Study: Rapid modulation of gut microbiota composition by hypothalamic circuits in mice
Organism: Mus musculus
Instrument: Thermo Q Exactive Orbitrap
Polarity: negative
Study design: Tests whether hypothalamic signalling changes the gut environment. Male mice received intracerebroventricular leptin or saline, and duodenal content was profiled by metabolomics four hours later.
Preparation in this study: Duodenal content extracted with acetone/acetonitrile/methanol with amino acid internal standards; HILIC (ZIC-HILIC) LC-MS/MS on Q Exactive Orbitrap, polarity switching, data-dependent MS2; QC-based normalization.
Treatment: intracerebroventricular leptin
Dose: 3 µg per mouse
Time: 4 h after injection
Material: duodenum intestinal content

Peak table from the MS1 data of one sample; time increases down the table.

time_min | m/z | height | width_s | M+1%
6.39 | 280.6221 | 8.0e4 | 13 | -
6.39 | 514.3690 | 6.9e4 | 16 | -
6.39 | 433.2364 | 6.3e4 | 20 | -
6.39 | 103.0047 | 5.2e4 | 43 | -
6.39 | 221.0302 | 4.9e4 | 16 | -
6.39 | 278.6063 | 4.5e4 | 16 | -
6.39 | 205.0358 | 3.2e4 | 33 | -
6.39 | 136.0162 | 2.2e4 | 36 | -
6.39 | 161.0471 | 2.1e4 | 30 | -
6.44 | 774.5468 | 4.2e5 | 13 | 52
6.44 | 216.0993 | 2.1e5 | 10 | -
6.44 | 772.5317 | 1.6e5 | 10 | -
6.44 | 128.8251 | 1.3e5 | 23 | -
6.44 | 778.5767 | 8.1e4 | 23 | -
6.44 | 140.9874 | 6.8e4 | 27 | -
6.44 | 513.9665 | 6.0e4 | 30 | -
6.44 | 115.0413 | 2.5e4 | 33 | -
6.50 | 746.5133 | 4.1e5 | 13 | 52
6.50 | 483.2727 | 3.2e5 | 13 | -
6.50 | 748.5308 | 1.8e5 | 20 | 62
6.50 | 90.9806 | 1.5e5 | 36 | -
6.50 | 222.0808 | 8.7e4 | 13 | -
6.50 | 91.0165 | 4.6e4 | 43 | -
6.50 | 94.9725 | 2.7e4 | 26 | -
6.55 | 168.9821 | 7.2e5 | 13 | -
6.55 | 722.5147 | 7.0e5 | 13 | 42
6.55 | 80.9655 | 5.6e5 | 17 | -
6.55 | 189.0047 | 5.1e5 | 13 | -
6.55 | 508.2216 | 4.0e5 | 13 | -
6.55 | 750.5473 | 3.7e5 | 17 | 45
6.55 | 161.0102 | 2.0e5 | 13 | -
6.55 | 192.0343 | 5.1e4 | 33 | -
6.55 | 399.2752 | 4.8e4 | 88 | -
6.61 | 790.5415 | 5.7e5 | 13 | 38
6.61 | 762.5112 | 4.5e5 | 13 | 49
6.61 | 764.5265 | 4.0e5 | 17 | 49
6.61 | 857.5214 | 3.2e5 | 17 | -
6.61 | 91.0085 | 2.0e5 | 20 | -
6.61 | 776.5601 | 7.7e4 | 27 | -
6.67 | 738.5095 | 6.9e5 | 13 | 48
6.67 | 85.0299 | 2.2e4 | 20 | -
6.72 | 740.5237 | 5.5e5 | 14 | 40
6.72 | 139.0082 | 2.0e5 | 14 | -
6.72 | 859.5326 | 7.0e4 | 17 | -
6.78 | 714.5092 | 5.9e5 | 13 | -
6.84 | 861.5524 | 3.9e5 | 20 | 51
6.84 | 270.7444 | 3.7e4 | 20 | -
6.89 | 833.5190 | 6.0e5 | 13 | 44
6.89 | 515.3195 | 5.3e5 | 16 | -
6.89 | 128.8251 | 3.2e5 | 16 | -
6.89 | 271.1272 | 1.1e5 | 23 | -
6.89 | 496.2715 | 9.4e4 | 26 | -
6.89 | 498.2495 | 7.0e4 | 16 | -
6.89 | 79.9567 | 5.2e4 | 36 | -
6.89 | 164.0725 | 3.1e4 | 43 | -
6.94 | 287.6112 | 7.4e5 | 13 | -
6.94 | 514.3171 | 6.5e5 | 23 | -
6.94 | 514.3474 | 4.3e5 | 13 | -
6.94 | 514.2107 | 2.9e5 | 16 | -
6.94 | 514.6027 | 2.5e5 | 20 | -
6.94 | 514.3809 | 9.9e4 | 16 | -
6.94 | 79.9553 | 7.1e4 | 29 | -
7.00 | 99.0094 | 3.1e5 | 16 | -
7.00 | 706.3127 | 2.3e5 | 16 | -
7.00 | 218.0494 | 1.0e5 | 16 | -
7.05 | 180.9821 | 4.2e5 | 13 | -
7.05 | 229.0063 | 2.5e5 | 62 | -
7.05 | 544.2570 | 2.0e5 | 10 | -
7.11 | 457.0265 | 7.1e5 | 10 | -
7.11 | 342.2398 | 4.3e5 | 13 | -
7.11 | 134.8663 | 4.1e5 | 13 | -
7.11 | 182.9826 | 2.7e5 | 26 | -
7.11 | 723.4799 | 2.5e5 | 20 | 75
7.11 | 257.0779 | 2.4e5 | 10 | -
7.11 | 136.8642 | 2.4e5 | 13 | -
7.11 | 228.9851 | 1.4e5 | 20 | -
7.11 | 138.0320 | 7.0e4 | 20 | -
7.11 | 121.0056 | 6.6e4 | 69 | -
7.11 | 126.0209 | 5.8e4 | 66 | -
7.16 | 243.1713 | 7.0e5 | 13 | -
7.16 | 305.0125 | 6.9e5 | 13 | -
7.16 | 132.9930 | 6.4e5 | 62 | -
7.16 | 325.0412 | 5.1e5 | 13 | 11
7.16 | 85.0299 | 4.0e5 | 49 | -
7.16 | 71.0139 | 4.0e5 | 23 | -
7.16 | 281.0512 | 3.5e5 | 16 | -
7.16 | 320.9599 | 2.8e5 | 16 | -
7.16 | 297.0463 | 2.5e5 | 13 | -
7.16 | 144.9929 | 1.5e5 | 65 | -
7.16 | 84.9912 | 1.4e5 | 52 | -
7.16 | 583.1130 | 1.4e5 | 10 | -
7.16 | 409.2358 | 1.0e5 | 29 | -
7.16 | 374.2110 | 1.0e5 | 10 | -
7.16 | 437.2672 | 1.0e5 | 29 | -
7.16 | 171.0785 | 9.7e4 | 20 | -
7.16 | 276.0359 | 9.5e4 | 10 | -
7.16 | 83.0142 | 9.3e4 | 52 | -
7.16 | 90.9933 | 9.0e4 | 26 | -
7.16 | 766.5417 | 6.9e4 | 13 | -
7.16 | 293.1756 | 6.3e4 | 26 | -
7.16 | 139.0048 | 5.0e4 | 13 | -
7.16 | 109.0418 | 5.0e4 | 33 | -
7.16 | 106.0057 | 4.5e4 | 33 | -
7.16 | 433.2360 | 4.1e4 | 13 | -
7.21 | 178.8162 | 6.2e5 | 10 | -
7.21 | 176.8182 | 3.4e5 | 10 | -
7.21 | 180.8138 | 2.7e5 | 10 | -
7.21 | 340.2244 | 2.0e5 | 13 | -
7.21 | 178.9780 | 1.7e5 | 55 | -
7.21 | 162.9835 | 1.5e5 | 62 | -
7.21 | 135.0196 | 1.4e5 | 66 | -
7.21 | 118.0060 | 8.0e4 | 69 | -
7.21 | 183.0049 | 7.5e4 | 30 | -
7.21 | 118.9053 | 7.2e4 | 36 | -
7.21 | 96.9610 | 7.0e4 | 62 | -
7.21 | 164.0477 | 7.0e4 | 16 | -
7.21 | 94.0053 | 6.4e4 | 43 | -
7.21 | 140.0365 | 5.8e4 | 26 | -
7.21 | 80.9645 | 5.4e4 | 33 | -
7.21 | 153.0316 | 5.1e4 | 36 | -
7.21 | 136.0163 | 4.1e4 | 36 | -
7.21 | 158.9920 | 3.4e4 | 26 | -
7.21 | 175.0031 | 2.7e4 | 26 | -
7.27 | 810.5311 | 7.0e5 | 10 | 50
7.27 | 224.7632 | 7.0e5 | 13 | -
7.27 | 124.9255 | 6.6e5 | 10 | -
7.27 | 126.9235 | 6.5e5 | 13 | -
7.27 | 834.5292 | 5.2e5 | 13 | 49
7.27 | 252.9352 | 4.2e5 | 13 | -
7.27 | 254.9333 | 4.0e5 | 13 | -
7.27 | 541.2643 | 3.9e5 | 13 | -
7.27 | 418.0272 | 1.9e5 | 16 | -
7.27 | 401.0010 | 1.2e5 | 16 | -
7.27 | 302.0067 | 1.0e5 | 13 | -
7.27 | 300.0088 | 9.9e4 | 10 | -
7.27 | 439.2926 | 8.6e4 | 16 | -
7.27 | 165.0315 | 5.5e4 | 36 | -
7.27 | 94.9725 | 4.9e4 | 23 | -
7.27 | 127.9405 | 4.6e4 | 33 | -
7.27 | 162.8951 | 3.3e4 | 29 | -
7.32 | 182.9827 | 3.0e5 | 49 | -
7.32 | 287.6113 | 2.5e5 | 13 | -
7.32 | 289.6173 | 2.1e5 | 10 | 41
7.32 | 578.2465 | 1.9e5 | 10 | -
7.32 | 214.0574 | 1.3e5 | 23 | -
7.32 | 187.0385 | 1.2e5 | 26 | -
7.32 | 159.0673 | 5.2e4 | 39 | -
7.32 | 91.0202 | 5.1e4 | 49 | -
7.32 | 120.0137 | 4.2e4 | 39 | -
7.32 | 73.9707 | 4.0e4 | 36 | -
7.38 | 303.0500 | 6.9e5 | 10 | -
7.38 | 160.0448 | 5.5e5 | 66 | 9
7.38 | 241.9801 | 3.3e5 | 16 | -
7.38 | 305.0465 | 2.6e5 | 13 | -
7.38 | 328.2242 | 2.3e5 | 23 | -
7.38 | 315.0390 | 2.0e5 | 13 | -
7.38 | 309.6427 | 1.9e5 | 10 | -
7.38 | 152.9874 | 6.6e4 | 52 | -
7.38 | 177.0415 | 6.4e4 | 16 | -
7.38 | 82.9613 | 6.3e4 | 13 | -
7.38 | 196.0551 | 5.5e4 | 33 | -
7.38 | 145.0630 | 4.4e4 | 62 | -
7.38 | 110.0008 | 4.1e4 | 30 | -
7.38 | 91.0172 | 3.7e4 | 26 | -
7.38 | 220.9628 | 3.0e4 | 36 | -
7.38 | 136.9925 | 2.6e4 | 20 | -
7.43 | 90.9813 | 2.4e5 | 46 | -
7.43 | 84.0096 | 6.3e4 | 39 | -
7.43 | 144.9245 | 5.4e4 | 52 | -
7.43 | 139.0160 | 5.2e4 | 39 | -
7.43 | 182.9227 | 4.0e4 | 43 | -
7.43 | 325.1840 | 3.6e4 | 26 | -
7.49 | 283.0780 | 6.4e5 | 13 | -
7.49 | 266.0877 | 5.0e5 | 13 | -
7.49 | 503.1775 | 4.3e5 | 13 | -
7.49 | 326.2085 | 4.1e5 | 10 | -
7.49 | 256.0593 | 2.2e5 | 13 | -
7.49 | 220.0828 | 9.3e4 | 13 | -
7.49 | 138.0208 | 8.5e4 | 62 | -
7.49 | 133.0207 | 7.9e4 | 16 | -
7.49 | 122.0260 | 4.8e4 | 39 | -
7.49 | 69.0094 | 4.6e4 | 39 | -
7.49 | 129.0318 | 4.1e4 | 39 | -
7.49 | 188.0570 | 3.0e4 | 16 | -
7.49 | 159.0319 | 2.5e4 | 30 | -
7.54 | 325.1073 | 5.7e5 | 10 | -
7.54 | 82.9723 | 3.2e5 | 42 | -
7.54 | 207.9946 | 2.6e5 | 16 | -
7.54 | 187.0984 | 5.6e4 | 36 | -
7.54 | 84.9436 | 5.0e4 | 43 | -
7.54 | 90.9858 | 3.5e4 | 23 | -
7.60 | 66.0097 | 2.2e5 | 52 | -
7.60 | 277.0652 | 1.5e5 | 16 | -
7.60 | 360.1957 | 1.1e5 | 16 | -
7.60 | 127.0161 | 1.0e5 | 62 | -
7.60 | 338.9723 | 8.4e4 | 23 | -
7.60 | 172.0267 | 6.9e4 | 39 | -
7.60 | 116.9084 | 5.9e4 | 59 | -
7.60 | 128.9609 | 3.9e4 | 33 | -
7.60 | 228.9025 | 3.2e4 | 33 | -
7.65 | 305.0124 | 7.3e5 | 23 | 10
7.65 | 498.2888 | 7.1e5 | 13 | 27
7.65 | 86.0000 | 7.0e5 | 65 | -
7.65 | 318.9628 | 6.1e5 | 26 | -
7.65 | 71.0139 | 4.9e5 | 23 | -
7.65 | 325.0412 | 4.7e5 | 23 | -
7.65 | 320.9599 | 3.7e5 | 26 | -
7.65 | 169.0516 | 2.3e5 | 62 | -
7.65 | 314.2085 | 2.2e5 | 16 | -
7.65 | 83.0255 | 2.0e5 | 62 | -
7.65 | 124.9562 | 1.8e5 | 65 | -
7.65 | 130.9311 | 1.3e5 | 65 | -
7.65 | 137.0367 | 9.6e4 | 39 | -
7.65 | 183.0051 | 9.4e4 | 36 | -
7.65 | 158.0833 | 7.8e4 | 43 | -
7.65 | 166.0156 | 7.7e4 | 43 | -
7.65 | 82.9465 | 6.9e4 | 62 | -
7.65 | 126.9062 | 6.7e4 | 42 | -
7.65 | 187.9425 | 6.3e4 | 23 | -
7.65 | 272.0255 | 5.8e4 | 13 | -
7.65 | 154.0156 | 5.8e4 | 62 | -
7.65 | 156.0062 | 5.7e4 | 59 | -
7.65 | 706.3167 | 5.5e4 | 16 | -
7.65 | 114.0208 | 5.4e4 | 39 | -
7.65 | 160.0626 | 5.3e4 | 23 | -
7.65 | 168.9821 | 5.0e4 | 33 | -
7.65 | 885.5511 | 4.0e4 | 13 | -
7.71 | 68.9957 | 7.3e5 | 39 | -
7.71 | 136.8644 | 4.8e5 | 33 | -
7.71 | 281.0512 | 4.7e5 | 26 | 15
7.71 | 135.9721 | 4.5e5 | 62 | -
7.71 | 208.9862 | 4.5e5 | 36 | -
7.71 | 192.0344 | 2.8e5 | 19 | 23
7.71 | 210.9837 | 2.7e5 | 65 | -
7.71 | 182.9808 | 2.2e5 | 72 | -
7.71 | 147.0309 | 1.6e5 | 62 | -
7.71 | 413.2770 | 1.5e5 | 20 | -
7.71 | 138.8613 | 1.0e5 | 33 | -
7.71 | 250.0026 | 8.2e4 | 20 | -
7.71 | 117.0570 | 6.9e4 | 42 | -
7.71 | 72.9932 | 6.8e4 | 62 | -
7.76 | 87.0093 | 5.7e5 | 16 | -
7.76 | 90.9816 | 2.5e5 | 26 | -
7.76 | 118.0240 | 1.3e5 | 62 | -
7.76 | 73.0296 | 1.1e5 | 62 | -
7.76 | 254.9509 | 1.1e5 | 16 | -
7.76 | 91.9914 | 1.0e5 | 33 | -
7.76 | 279.0355 | 9.5e4 | 29 | -
7.76 | 124.0164 | 7.8e4 | 59 | -
7.76 | 296.9815 | 6.6e4 | 26 | -
7.76 | 222.0270 | 5.5e4 | 26 | -
7.81 | 243.0622 | 5.8e5 | 16 | -
7.81 | 304.9649 | 5.1e5 | 13 | -
7.81 | 690.3191 | 2.8e5 | 13 | -
7.81 | 321.0462 | 2.8e5 | 16 | -
7.81 | 91.0282 | 2.5e5 | 16 | -
7.81 | 276.0358 | 2.3e5 | 19 | -
7.81 | 113.0257 | 2.0e5 | 26 | -
7.81 | 597.3045 | 1.8e5 | 19 | -
7.81 | 336.9290 | 1.7e5 | 16 | -
7.81 | 338.9264 | 1.6e5 | 16 | -
7.81 | 256.9488 | 1.5e5 | 16 | -
7.81 | 273.0200 | 1.4e5 | 26 | -
7.81 | 306.9620 | 1.1e5 | 16 | -
7.81 | 355.0097 | 1.0e5 | 16 | -
7.81 | 496.2731 | 1.0e5 | 16 | -
7.81 | 467.2991 | 9.5e4 | 23 | -
7.81 | 100.0048 | 7.5e4 | 56 | -
7.81 | 150.0362 | 6.1e4 | 72 | -
7.87 | 266.0877 | 7.5e5 | 13 | -
7.87 | 571.2889 | 5.6e5 | 16 | -
7.87 | 204.1246 | 4.9e5 | 13 | -
7.87 | 184.9588 | 4.6e5 | 10 | -
7.87 | 227.1406 | 4.1e5 | 13 | -
7.87 | 175.0865 | 3.0e5 | 16 | -
7.87 | 174.9618 | 2.5e5 | 16 | -
7.87 | 182.9978 | 2.2e5 | 46 | -
7.87 | 220.0830 | 2.0e5 | 16 | -
7.87 | 91.9905 | 1.3e5 | 16 | -
7.87 | 303.0832 | 8.5e4 | 33 | -
7.87 | 127.0049 | 5.8e4 | 59 | -
7.87 | 173.0828 | 5.8e4 | 59 | -
7.87 | 183.0558 | 5.7e4 | 43 | -
7.87 | 723.4781 | 5.6e4 | 26 | -
7.87 | 161.0103 | 5.5e4 | 59 | -
7.87 | 144.0313 | 4.2e4 | 56 | -
7.92 | 485.1118 | 6.3e5 | 13 | -
7.92 | 71.0139 | 6.2e5 | 13 | -
7.92 | 245.9842 | 3.3e5 | 23 | -
7.92 | 140.9872 | 3.1e5 | 39 | -
7.92 | 91.0272 | 2.5e5 | 20 | -
7.92 | 154.9997 | 2.5e5 | 62 | -
7.92 | 66.0097 | 2.0e5 | 13 | -
7.92 | 207.0516 | 2.0e5 | 26 | -
7.92 | 96.0099 | 1.2e5 | 59 | -
7.92 | 226.0127 | 1.1e5 | 20 | -
7.92 | 261.1273 | 1.1e5 | 20 | -
7.92 | 253.0314 | 9.8e4 | 23 | -
7.92 | 102.0205 | 6.8e4 | 49 | -
7.92 | 399.2754 | 6.5e4 | 72 | -
7.92 | 139.0049 | 6.1e4 | 36 | -
7.92 | 118.0523 | 5.5e4 | 69 | -
7.92 | 244.9855 | 4.7e4 | 66 | -
7.98 | 68.9958 | 6.6e5 | 17 | -
7.98 | 314.2084 | 5.3e5 | 13 | -
7.98 | 149.0464 | 3.4e5 | 20 | -
7.98 | 190.9292 | 3.1e5 | 23 | -
7.98 | 215.0333 | 3.0e5 | 10 | -
7.98 | 399.2616 | 2.8e5 | 13 | -
7.98 | 146.9397 | 1.1e5 | 36 | -
7.98 | 443.2874 | 6.1e4 | 20 | -
7.98 | 94.9725 | 5.1e4 | 20 | -
7.98 | 122.0261 | 4.8e4 | 10 | -
8.03 | 510.3292 | 2.5e5 | 10 | -
8.03 | 90.9806 | 2.5e5 | 23 | -
8.03 | 326.2085 | 1.9e5 | 26 | -
8.03 | 431.2311 | 8.8e4 | 23 | -
8.03 | 121.0307 | 8.4e4 | 13 | -
8.09 | 850.5642 | 6.1e5 | 10 | -
8.09 | 126.9884 | 4.3e5 | 14 | -
8.09 | 500.3083 | 2.5e5 | 10 | -
8.14 | 411.2615 | 4.1e5 | 13 | -
8.14 | 150.0240 | 1.5e5 | 10 | -
8.14 | 542.3184 | 1.3e5 | 13 | -
8.14 | 344.1653 | 5.3e4 | 13 | -
8.20 | 385.2456 | 5.7e5 | 13 | 19
8.20 | 348.1931 | 1.3e5 | 17 | -
8.26 | 215.1405 | 6.0e5 | 10 | -
8.26 | 179.0570 | 3.8e5 | 20 | -
8.26 | 225.0620 | 3.4e5 | 20 | -
8.26 | 524.2985 | 3.3e5 | 13 | -
8.26 | 256.0938 | 2.8e5 | 13 | -
8.26 | 456.2823 | 1.2e5 | 10 | -
8.26 | 514.3238 | 1.1e5 | 13 | -
8.26 | 346.1985 | 9.7e4 | 20 | -
8.26 | 470.2979 | 7.3e4 | 26 | -
8.26 | 417.2177 | 2.6e4 | 17 | -
8.31 | 397.2457 | 6.5e5 | 13 | 21
8.31 | 627.3737 | 6.2e5 | 17 | -
8.31 | 358.1984 | 5.1e5 | 13 | -
8.31 | 441.2717 | 2.4e5 | 13 | -
8.31 | 90.9806 | 1.6e5 | 13 | -
8.31 | 816.5769 | 4.3e4 | 13 | -
8.37 | 213.1250 | 6.1e5 | 10 | -
8.37 | 332.1648 | 2.5e5 | 16 | -
8.37 | 372.2141 | 2.2e5 | 20 | -
8.37 | 571.3467 | 1.5e5 | 16 | -
8.37 | 429.2717 | 1.1e5 | 16 | -
8.37 | 429.2176 | 1.1e5 | 19 | -
8.37 | 313.1769 | 1.1e5 | 10 | -
8.37 | 94.0121 | 4.2e4 | 30 | -
8.37 | 742.5399 | 4.1e4 | 16 | -
8.42 | 188.0936 | 5.2e5 | 19 | -
8.42 | 592.2256 | 4.1e5 | 19 | -
8.42 | 334.1772 | 2.2e5 | 19 | 21
8.42 | 296.6070 | 9.9e4 | 16 | -
8.42 | 502.2666 | 8.5e4 | 26 | -
8.42 | 529.2847 | 4.1e4 | 19 | -
8.42 | 451.2703 | 3.6e4 | 29 | -
8.42 | 400.2785 | 2.0e4 | 20 | -
8.47 | 180.0167 | 7.5e5 | 13 | -
8.47 | 248.1139 | 6.5e5 | 16 | -
8.47 | 184.0753 | 6.1e5 | 16 | -
8.47 | 144.1041 | 4.6e5 | 16 | -
8.47 | 182.9977 | 1.8e5 | 52 | -
8.47 | 546.3210 | 1.4e5 | 13 | -
8.47 | 229.0062 | 1.2e5 | 45 | -
8.47 | 455.2477 | 1.1e5 | 16 | -
8.47 | 833.6069 | 8.7e4 | 26 | -
8.47 | 324.1930 | 5.8e4 | 13 | -
8.52 | 209.0672 | 6.0e5 | 13 | 6
8.52 | 119.0362 | 3.4e5 | 16 | -
8.52 | 220.0830 | 3.3e5 | 13 | -
8.52 | 211.0939 | 2.4e5 | 16 | -
8.52 | 238.1297 | 2.2e5 | 9 | -
8.52 | 412.2199 | 2.2e5 | 13 | -
8.52 | 440.2512 | 2.1e5 | 13 | -
8.52 | 255.0722 | 1.9e5 | 9 | -
8.52 | 186.0724 | 1.7e5 | 22 | -
8.52 | 101.0255 | 1.7e5 | 16 | -
8.52 | 497.0754 | 1.3e5 | 16 | -
8.52 | 91.0289 | 1.1e5 | 19 | -
8.52 | 544.2787 | 9.7e4 | 13 | -
8.52 | 140.0113 | 6.8e4 | 22 | -
8.52 | 109.0420 | 6.0e4 | 49 | -
8.58 | 358.1985 | 7.1e5 | 13 | -
8.58 | 383.2300 | 6.6e5 | 13 | 16
8.58 | 154.9997 | 5.8e5 | 16 | -
8.58 | 298.1771 | 5.2e5 | 13 | -
8.58 | 415.2562 | 5.1e5 | 16 | -
8.58 | 415.2196 | 5.0e5 | 19 | -
8.58 | 132.9930 | 4.1e5 | 49 | -
8.58 | 237.0255 | 4.0e5 | 13 | -
8.58 | 129.0206 | 4.0e5 | 16 | -
8.58 | 486.2925 | 3.9e5 | 19 | -
8.58 | 601.2989 | 3.3e5 | 10 | -
8.58 | 120.0137 | 3.2e5 | 13 | -
8.58 | 344.1827 | 3.2e5 | 13 | -
8.58 | 99.0096 | 2.8e5 | 13 | -
8.58 | 454.2668 | 2.8e5 | 10 | -
